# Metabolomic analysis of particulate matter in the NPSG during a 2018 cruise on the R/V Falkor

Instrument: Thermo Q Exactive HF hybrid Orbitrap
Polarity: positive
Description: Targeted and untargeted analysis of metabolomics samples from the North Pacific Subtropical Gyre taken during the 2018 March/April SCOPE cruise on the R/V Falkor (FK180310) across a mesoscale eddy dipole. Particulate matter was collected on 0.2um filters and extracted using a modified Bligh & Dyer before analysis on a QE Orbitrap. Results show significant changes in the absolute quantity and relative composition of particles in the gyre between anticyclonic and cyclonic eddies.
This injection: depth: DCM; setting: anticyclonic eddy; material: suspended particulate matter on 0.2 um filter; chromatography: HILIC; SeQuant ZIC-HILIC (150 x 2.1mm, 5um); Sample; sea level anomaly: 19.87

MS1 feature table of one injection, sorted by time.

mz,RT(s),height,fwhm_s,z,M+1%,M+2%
222.149,682,4.6e4,24,-,-,-
209.154,683,6.1e4,145,-,-,-
178.083,683,4.0e4,18,-,-,-
272.186,684,5.3e4,50,-,-,-
172.116,684,3.9e4,14,-,-,-
104.107,685,5.3e4,27,-,-,-
286.165,686,4.2e4,6,-,-,-
143.107,686,3.9e4,14,-,-,-
207.138,688,5.2e4,26,-,-,-
267.061,688,4.7e4,7,-,-,-
169.046,688,4.4e4,20,-,-,-
394.243,688,4.3e4,9,-,-,-
249.185,688,3.9e4,17,-,-,-
227.081,689,1.5e5,15,-,-,-
289.164,689,4.1e4,19,-,-,-
207.102,689,3.9e4,16,-,-,-
376.196,689,3.8e4,11,-,-,-
140.107,690,4.6e4,54,-,-,-
366.212,690,4.0e4,7,-,-,-
223.057,691,4.8e4,28,-,-,-
220.118,692,4.6e4,18,-,-,-
169.134,694,1.1e5,213,-,-,-
328.978,695,7.1e4,194,-,-,-
286.165,695,4.6e4,11,-,-,-
127.098,696,4.5e4,20,-,-,-
173.031,697,7.7e4,14,-,-,-
187.144,697,7.3e4,134,-,-,-
128.954,698,8.3e4,70,-,-,-
413.987,698,7.3e4,102,-,-,-
95.546,698,4.6e4,7,-,-,-
290.269,699,4.3e4,23,-,-,-
678.996,699,4.2e4,16,-,-,-
294.155,699,4.2e4,16,-,-,-
240.123,699,3.9e4,10,-,-,-
140.997,700,5.0e4,11,-,-,-
106.066,700,4.7e4,54,-,-,-
167.061,700,4.2e4,6,-,-,-
220.118,700,4.0e4,10,-,-,-
184.057,701,6.7e4,155,-,-,-
226.107,701,5.0e4,36,-,-,-
